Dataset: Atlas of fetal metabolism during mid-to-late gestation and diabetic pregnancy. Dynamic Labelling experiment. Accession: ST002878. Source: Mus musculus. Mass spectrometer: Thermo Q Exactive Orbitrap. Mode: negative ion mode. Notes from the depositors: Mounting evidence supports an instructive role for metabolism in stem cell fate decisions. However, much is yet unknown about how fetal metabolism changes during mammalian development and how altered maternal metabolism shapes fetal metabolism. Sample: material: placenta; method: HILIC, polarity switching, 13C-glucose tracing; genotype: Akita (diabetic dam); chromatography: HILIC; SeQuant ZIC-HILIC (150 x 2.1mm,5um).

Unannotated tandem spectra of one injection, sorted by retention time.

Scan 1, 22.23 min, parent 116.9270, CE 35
#1 (60.9916, 4)
#2 (73.0279, 11)
#3 (90.0084, 5)
#4 (99.0076, 1)
#5 (99.9243, 20)
#6 (116.9270, 100)

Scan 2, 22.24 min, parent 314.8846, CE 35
#1 (51.0346, 2)
#2 (77.9405, 3)
#3 (274.8917, 9)
#4 (275.1376, 4)
#5 (296.8404, 5)
#6 (296.8738, 100)
#7 (314.8841, 96)

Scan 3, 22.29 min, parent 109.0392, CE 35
#1 (54.4617, 10)
#2 (59.7629, 8)
#3 (67.0173, 15)
#4 (68.0127, 100)
#5 (93.0927, 10)

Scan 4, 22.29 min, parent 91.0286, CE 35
#1 (50.0022, 1)
#2 (64.0177, 5)
#3 (65.0131, 1)
#4 (74.9893, 49)
#5 (75.9608, 6)
#6 (91.0286, 100)

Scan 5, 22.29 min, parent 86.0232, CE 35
#1 (53.2223, 7)
#2 (55.7274, 6)
#3 (56.4355, 6)
#4 (64.3066, 9)
#5 (65.5727, 7)
#6 (86.0232, 100)

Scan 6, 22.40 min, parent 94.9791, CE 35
#1 (58.9704, 3)
#2 (76.9685, 100)
#3 (94.9791, 43)

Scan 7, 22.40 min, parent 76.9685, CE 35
#1 (58.9704, 2)
#2 (59.9657, 1)
#3 (59.9838, 2)
#4 (76.9685, 100)

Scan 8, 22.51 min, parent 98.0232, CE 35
#1 (50.1994, 1)
#2 (52.9597, 1)
#3 (56.2996, 1)
#4 (68.1956, 1)
#5 (70.0281, 2)
#6 (93.3412, 1)
#7 (98.0232, 100)

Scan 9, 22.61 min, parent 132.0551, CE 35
#1 (64.0178, 25)
#2 (65.0130, 79)
#3 (65.9970, 19)
#4 (91.0286, 100)
#5 (92.0243, 37)
#6 (92.0316, 27)
#7 (105.0445, 21)
#8 (106.0394, 85)
#9 (115.9198, 33)

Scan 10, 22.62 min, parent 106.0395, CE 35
#1 (64.0177, 9)
#2 (65.0130, 14)
#3 (79.0287, 2)
#4 (106.0395, 100)

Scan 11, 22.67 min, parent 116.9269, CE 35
#1 (56.9850, 1)
#2 (60.9916, 4)
#3 (73.0280, 13)
#4 (76.9684, 1)
#5 (90.0082, 8)
#6 (99.9242, 19)
#7 (116.9269, 100)

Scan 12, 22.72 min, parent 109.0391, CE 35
#1 (65.9972, 9)
#2 (68.0127, 100)
#3 (83.0234, 11)
#4 (96.0312, 10)

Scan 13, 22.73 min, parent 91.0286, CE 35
#1 (50.0021, 2)
#2 (64.0179, 2)
#3 (65.0131, 2)
#4 (74.9893, 52)
#5 (75.9606, 9)
#6 (91.0286, 100)

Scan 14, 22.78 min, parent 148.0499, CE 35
#1 (65.0130, 41)
#2 (65.0777, 24)
#3 (65.9970, 54)
#4 (106.0392, 100)
#5 (107.0239, 36)
#6 (121.0274, 30)
#7 (121.0508, 35)
#8 (121.0638, 27)
#9 (122.0231, 31)
#10 (122.0343, 61)

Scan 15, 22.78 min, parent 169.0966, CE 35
#1 (56.9984, 2)
#2 (71.0122, 11)
#3 (72.9175, 2)
#4 (125.0954, 6)
#5 (150.9691, 5)
#6 (169.0969, 100)

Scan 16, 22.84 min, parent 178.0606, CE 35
#1 (56.9943, 91)
#2 (75.8758, 88)
#3 (82.0397, 100)
#4 (83.0234, 86)
#5 (109.0387, 99)
#6 (133.0329, 70)
#7 (155.9356, 97)

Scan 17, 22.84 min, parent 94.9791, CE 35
#1 (76.9685, 100)
#2 (94.9791, 41)

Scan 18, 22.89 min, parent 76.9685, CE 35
#1 (58.9705, 1)
#2 (59.9659, 1)
#3 (59.9838, 3)
#4 (76.9685, 100)

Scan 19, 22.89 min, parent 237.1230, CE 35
#1 (51.9348, 2)
#2 (85.0836, 2)
#3 (156.8916, 3)
#4 (193.1328, 14)
#5 (237.1234, 100)

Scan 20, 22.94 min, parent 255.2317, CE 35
#1 (237.2218, 1)
#2 (255.2319, 100)

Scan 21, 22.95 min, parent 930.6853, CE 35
#1 (214.8594, 62)
#2 (390.1219, 88)
#3 (437.7689, 86)
#4 (462.9013, 61)
#5 (529.6119, 73)
#6 (553.5302, 68)
#7 (612.7880, 91)
#8 (718.7576, 100)
#9 (877.5720, 80)

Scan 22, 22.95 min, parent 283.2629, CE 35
#1 (274.9359, 1)
#2 (283.2629, 100)

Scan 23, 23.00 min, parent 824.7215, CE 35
#1 (82.0142, 57)
#2 (162.0707, 55)
#3 (199.0665, 55)
#4 (208.1041, 62)
#5 (506.8245, 65)
#6 (529.4215, 63)
#7 (567.7227, 64)
#8 (612.7921, 100)
#9 (690.1647, 66)

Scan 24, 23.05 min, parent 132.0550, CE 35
#1 (51.2877, 5)
#2 (59.5573, 5)
#3 (64.1439, 5)
#4 (73.8012, 6)
#5 (74.0629, 5)
#6 (91.1843, 6)
#7 (106.0396, 8)
#8 (115.9192, 100)

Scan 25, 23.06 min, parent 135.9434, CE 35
#1 (109.9404, 100)
#2 (135.9434, 68)

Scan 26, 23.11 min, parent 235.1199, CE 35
#1 (121.0389, 6)
#2 (177.0905, 26)
#3 (194.9507, 6)
#4 (207.1375, 6)
#5 (217.0846, 4)
#6 (217.1084, 6)
#7 (218.0935, 17)
#8 (220.0973, 6)
#9 (220.1458, 16)
#10 (235.1192, 100)

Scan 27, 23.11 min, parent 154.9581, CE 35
#1 (76.9684, 1)
#2 (87.0790, 1)
#3 (136.9472, 2)
#4 (154.9581, 100)

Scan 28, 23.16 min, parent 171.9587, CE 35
#1 (65.9946, 100)
#2 (72.9480, 29)
#3 (157.1387, 31)

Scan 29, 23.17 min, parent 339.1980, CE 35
#1 (58.0478, 6)
#2 (77.8025, 7)
#3 (78.3128, 7)
#4 (78.4193, 6)
#5 (99.7463, 6)
#6 (116.7390, 6)
#7 (124.4700, 6)
#8 (127.2766, 6)
#9 (163.3151, 6)
#10 (339.1980, 100)

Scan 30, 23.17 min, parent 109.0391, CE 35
#1 (50.0361, 91)
#2 (52.9156, 87)
#3 (57.8445, 97)
#4 (63.2109, 100)

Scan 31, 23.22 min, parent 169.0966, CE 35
#1 (71.0121, 5)
#2 (125.0954, 7)
#3 (169.0968, 100)

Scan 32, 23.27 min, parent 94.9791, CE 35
#1 (76.9685, 100)
#2 (94.9791, 44)

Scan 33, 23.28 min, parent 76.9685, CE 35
#1 (58.9703, 1)
#2 (59.9658, 1)
#3 (76.9685, 100)

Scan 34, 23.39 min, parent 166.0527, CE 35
#1 (79.9558, 36)
#2 (80.9636, 2)
#3 (166.0528, 100)

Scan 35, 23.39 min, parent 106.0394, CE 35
#1 (56.7426, 2)
#2 (64.0179, 5)
#3 (65.0129, 13)
#4 (90.4913, 3)
#5 (106.0395, 100)

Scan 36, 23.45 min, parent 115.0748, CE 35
#1 (50.0154, 5)
#2 (55.0169, 6)
#3 (58.9729, 5)
#4 (59.9837, 13)
#5 (71.0123, 31)
#6 (71.0487, 22)
#7 (77.9511, 6)
#8 (87.0551, 9)
#9 (115.0748, 100)

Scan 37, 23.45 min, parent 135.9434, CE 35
#1 (109.9404, 100)
#2 (135.9435, 69)

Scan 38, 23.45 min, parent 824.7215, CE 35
#1 (76.9716, 17)
#2 (176.9285, 20)
#3 (460.0431, 19)
#4 (488.4384, 22)
#5 (506.8235, 38)
#6 (579.3406, 22)
#7 (612.7894, 100)
#8 (710.5821, 23)

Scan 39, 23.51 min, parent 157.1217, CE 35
#1 (67.0863, 2)
#2 (70.0368, 2)
#3 (94.9913, 5)
#4 (104.9537, 2)
#5 (113.0589, 12)
#6 (134.9718, 5)
#7 (149.0843, 3)
#8 (157.1219, 100)

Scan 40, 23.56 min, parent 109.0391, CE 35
#1 (51.9348, 82)
#2 (59.3915, 89)
#3 (74.5279, 100)
#4 (83.9111, 90)

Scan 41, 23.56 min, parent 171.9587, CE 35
#1 (54.0514, 25)
#2 (65.9946, 100)
#3 (90.9601, 24)

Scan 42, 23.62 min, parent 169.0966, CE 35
#1 (71.0124, 6)
#2 (125.0961, 5)
#3 (169.0970, 100)

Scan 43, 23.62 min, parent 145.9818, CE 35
#1 (76.2802, 77)
#2 (76.6905, 82)
#3 (78.6123, 87)
#4 (85.5655, 96)
#5 (91.1861, 100)
#6 (106.7570, 84)

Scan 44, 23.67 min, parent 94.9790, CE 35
#1 (76.9685, 100)
#2 (94.9791, 53)

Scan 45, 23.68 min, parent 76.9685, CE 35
#1 (59.9658, 1)
#2 (76.9685, 100)

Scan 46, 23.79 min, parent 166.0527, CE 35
#1 (79.9557, 39)
#2 (80.9636, 3)
#3 (166.0527, 100)

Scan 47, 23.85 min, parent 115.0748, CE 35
#1 (56.9942, 7)
#2 (59.9838, 12)
#3 (63.0171, 7)
#4 (71.0124, 32)
#5 (71.0485, 21)
#6 (78.0144, 5)
#7 (115.0747, 100)

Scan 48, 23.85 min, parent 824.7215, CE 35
#1 (68.9830, 16)
#2 (168.1329, 20)
#3 (172.9613, 17)
#4 (475.3465, 18)
#5 (506.8266, 33)
#6 (612.7903, 100)
#7 (654.1851, 24)
#8 (666.5346, 22)
#9 (718.7609, 21)
#10 (774.9512, 20)

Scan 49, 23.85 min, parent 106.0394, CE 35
#1 (64.0178, 6)
#2 (65.0130, 12)
#3 (69.9148, 2)
#4 (106.0395, 100)

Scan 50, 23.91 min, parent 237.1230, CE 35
#1 (79.8935, 1)
#2 (111.0306, 1)
#3 (150.1260, 2)
#4 (193.1330, 15)
#5 (237.1235, 100)

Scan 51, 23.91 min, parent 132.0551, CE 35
#1 (52.9645, 3)
#2 (71.2100, 5)
#3 (93.6029, 5)
#4 (115.9191, 100)

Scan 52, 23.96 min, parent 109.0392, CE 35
#1 (51.0732, 72)
#2 (57.4587, 63)
#3 (83.0488, 100)
#4 (87.6613, 85)

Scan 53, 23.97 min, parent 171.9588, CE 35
#1 (51.2238, 25)
#2 (65.9946, 100)
#3 (84.0314, 30)

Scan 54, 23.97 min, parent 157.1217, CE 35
#1 (87.0073, 2)
#2 (113.0590, 13)
#3 (113.0956, 3)
#4 (130.0399, 3)
#5 (134.9715, 5)
#6 (157.1218, 100)

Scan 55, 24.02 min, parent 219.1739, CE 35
#1 (60.3035, 1)
#2 (83.1361, 1)
#3 (91.1851, 2)
#4 (96.3414, 2)
#5 (101.4908, 1)
#6 (109.1961, 1)
#7 (138.1589, 1)
#8 (167.3489, 1)
#9 (219.1741, 100)

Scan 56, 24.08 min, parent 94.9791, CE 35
#1 (76.9685, 100)
#2 (94.9791, 53)

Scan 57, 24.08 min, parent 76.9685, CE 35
#1 (59.9656, 1)
#2 (76.9685, 100)

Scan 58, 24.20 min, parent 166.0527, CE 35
#1 (79.9558, 37)
#2 (80.9636, 3)
#3 (166.0528, 100)

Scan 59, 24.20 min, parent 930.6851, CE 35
#1 (163.9242, 87)
#2 (166.9515, 75)
#3 (263.7866, 82)
#4 (347.1380, 100)
#5 (584.9429, 89)
#6 (612.7932, 95)
#7 (628.8347, 85)
#8 (686.4430, 86)
#9 (709.8809, 82)
#10 (718.7534, 95)

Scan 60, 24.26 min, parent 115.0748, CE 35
#1 (59.9838, 18)
#2 (60.0094, 6)
#3 (71.0122, 28)
#4 (71.0487, 16)
#5 (115.0748, 100)

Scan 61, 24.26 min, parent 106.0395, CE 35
#1 (64.0177, 6)
#2 (65.0131, 15)
#3 (78.0321, 2)
#4 (106.0395, 100)

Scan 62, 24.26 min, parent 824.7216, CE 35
#1 (77.0785, 26)
#2 (87.1059, 26)
#3 (90.9746, 23)
#4 (168.9876, 30)
#5 (520.7144, 27)
#6 (546.7953, 24)
#7 (612.7938, 100)
#8 (695.9611, 28)

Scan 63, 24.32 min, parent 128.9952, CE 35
#1 (58.9924, 69)
#2 (68.9942, 68)
#3 (69.9533, 4)
#4 (85.0279, 8)
#5 (111.0440, 5)
#6 (128.9953, 100)

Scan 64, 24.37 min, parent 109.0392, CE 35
#1 (53.0506, 79)
#2 (53.1742, 100)
#3 (53.7891, 80)
#4 (56.7832, 75)
#5 (61.4823, 88)
#6 (65.2224, 86)
#7 (95.6833, 84)
#8 (107.4066, 96)

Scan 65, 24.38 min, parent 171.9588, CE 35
#1 (50.9335, 27)
#2 (55.0505, 30)
#3 (65.9946, 100)
#4 (86.0234, 40)

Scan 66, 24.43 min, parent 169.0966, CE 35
#1 (71.0123, 8)
#2 (125.0958, 4)
#3 (169.0968, 100)

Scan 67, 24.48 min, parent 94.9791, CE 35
#1 (76.9685, 100)
#2 (94.9791, 57)

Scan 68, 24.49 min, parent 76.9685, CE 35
#1 (59.9658, 1)
#2 (76.9685, 100)

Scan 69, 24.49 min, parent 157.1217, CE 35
#1 (113.0590, 11)
#2 (130.0389, 3)
#3 (134.9721, 3)
#4 (153.1992, 2)
#5 (157.1219, 100)

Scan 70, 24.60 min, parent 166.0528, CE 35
#1 (79.9558, 34)
#2 (80.9636, 2)
#3 (166.0529, 100)

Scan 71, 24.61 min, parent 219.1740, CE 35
#1 (124.0661, 1)
#2 (133.9019, 1)
#3 (134.9892, 1)
#4 (139.1781, 2)
#5 (203.8981, 2)
#6 (209.2610, 2)
#7 (219.1741, 100)

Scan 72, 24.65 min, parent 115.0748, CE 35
#1 (59.0318, 4)
#2 (59.9837, 11)
#3 (71.0123, 18)
#4 (71.0487, 15)
#5 (97.9611, 5)
#6 (115.0749, 100)

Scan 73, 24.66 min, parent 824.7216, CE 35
#1 (193.1661, 22)
#2 (304.6788, 25)
#3 (315.2619, 24)
#4 (452.5124, 21)
#5 (506.8271, 54)
#6 (612.7918, 100)
#7 (638.1382, 24)
#8 (718.7588, 30)
#9 (758.8156, 27)

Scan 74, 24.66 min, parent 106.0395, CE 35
#1 (64.0178, 12)
#2 (65.0130, 10)
#3 (79.0738, 2)
#4 (106.0395, 100)

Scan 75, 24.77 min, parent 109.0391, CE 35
#1 (52.5869, 74)
#2 (54.8427, 83)
#3 (72.1838, 89)
#4 (74.1470, 100)
#5 (84.4991, 85)
#6 (87.9475, 90)
#7 (91.1829, 93)
#8 (102.4956, 89)

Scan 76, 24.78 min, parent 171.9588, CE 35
#1 (54.7149, 21)
#2 (57.6932, 22)
#3 (65.9946, 100)
#4 (74.7012, 23)
#5 (91.1852, 42)
#6 (97.0012, 21)
#7 (124.5768, 23)

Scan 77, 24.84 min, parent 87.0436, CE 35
#1 (56.6783, 3)
#2 (63.8643, 4)
#3 (68.0363, 4)
#4 (87.0436, 100)

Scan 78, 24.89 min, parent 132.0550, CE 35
#1 (64.9294, 9)
#2 (86.1903, 9)
#3 (92.5178, 8)
#4 (106.0397, 10)
#5 (115.9191, 100)
#6 (119.2470, 9)

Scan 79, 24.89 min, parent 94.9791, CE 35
#1 (76.9685, 100)
#2 (94.9791, 57)

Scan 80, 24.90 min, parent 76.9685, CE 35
#1 (59.9658, 1)
#2 (76.9685, 100)

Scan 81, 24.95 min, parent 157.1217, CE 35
#1 (65.0130, 2)
#2 (97.0704, 3)
#3 (113.0590, 11)
#4 (134.9718, 3)
#5 (157.1218, 100)

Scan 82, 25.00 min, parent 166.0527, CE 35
#1 (79.9558, 36)
#2 (80.9637, 3)
#3 (166.0528, 100)

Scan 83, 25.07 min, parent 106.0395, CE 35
#1 (64.0178, 9)
#2 (64.6761, 2)
#3 (65.0130, 11)
#4 (75.5584, 2)
#5 (89.6958, 2)
#6 (91.1858, 9)
#7 (101.2971, 2)
#8 (106.0395, 100)

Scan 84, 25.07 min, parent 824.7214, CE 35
#1 (62.8944, 17)
#2 (167.9736, 21)
#3 (180.0336, 22)
#4 (506.8277, 35)
#5 (612.7927, 100)

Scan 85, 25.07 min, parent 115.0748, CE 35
#1 (59.9837, 11)
#2 (71.0123, 14)
#3 (71.0488, 12)
#4 (115.0749, 100)

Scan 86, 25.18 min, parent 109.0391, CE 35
#1 (58.5249, 66)
#2 (67.0681, 57)
#3 (83.0490, 100)
#4 (91.1833, 81)

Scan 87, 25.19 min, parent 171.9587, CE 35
#1 (54.0504, 24)
#2 (65.0087, 22)
#3 (65.9945, 100)
#4 (75.8939, 28)
#5 (107.8558, 27)
#6 (120.0548, 36)

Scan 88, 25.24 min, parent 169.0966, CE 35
#1 (59.9078, 1)
#2 (68.0126, 2)
#3 (71.0122, 7)
#4 (72.9350, 2)
#5 (82.0283, 2)
#6 (109.9534, 2)
#7 (125.0957, 3)
#8 (140.0703, 2)
#9 (162.1237, 2)
#10 (169.0967, 100)

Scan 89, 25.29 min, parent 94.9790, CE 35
#1 (76.9685, 100)
#2 (94.9791, 60)

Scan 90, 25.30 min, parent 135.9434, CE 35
#1 (109.9405, 100)
#2 (135.9435, 67)

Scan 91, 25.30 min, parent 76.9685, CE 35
#1 (59.9658, 1)
#2 (76.9685, 100)

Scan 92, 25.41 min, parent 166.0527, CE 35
#1 (79.9558, 35)
#2 (80.9637, 3)
#3 (166.0529, 100)

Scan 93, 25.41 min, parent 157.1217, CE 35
#1 (113.0591, 12)
#2 (134.9714, 4)
#3 (157.1219, 100)

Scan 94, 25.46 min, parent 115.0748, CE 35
#1 (59.9838, 15)
#2 (71.0122, 18)
#3 (71.0487, 18)
#4 (115.0747, 100)

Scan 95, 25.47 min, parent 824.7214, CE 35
#1 (119.8441, 19)
#2 (174.8410, 19)
#3 (188.9380, 21)
#4 (188.9665, 21)
#5 (375.1623, 24)
#6 (380.3908, 19)
#7 (506.8285, 57)
#8 (612.7935, 100)
#9 (646.2328, 27)
#10 (652.0550, 19)

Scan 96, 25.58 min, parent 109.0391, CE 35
#1 (58.2791, 98)
#2 (58.4670, 100)
#3 (81.9939, 99)
#4 (87.9177, 92)

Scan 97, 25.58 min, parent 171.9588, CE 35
#1 (65.9946, 100)
#2 (86.0231, 17)
#3 (151.1153, 18)

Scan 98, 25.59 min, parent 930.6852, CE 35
#1 (125.1245, 44)
#2 (315.6924, 44)
#3 (320.9191, 44)
#4 (355.1537, 48)
#5 (497.5900, 54)
#6 (612.7928, 94)
#7 (702.8396, 57)
#8 (718.7543, 100)
#9 (840.6871, 54)

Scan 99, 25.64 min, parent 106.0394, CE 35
#1 (54.9684, 4)
#2 (58.8965, 3)
#3 (64.0177, 10)
#4 (65.0130, 8)
#5 (88.8991, 4)
#6 (106.0395, 100)

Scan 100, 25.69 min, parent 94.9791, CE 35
#1 (76.9685, 100)
#2 (94.9791, 64)
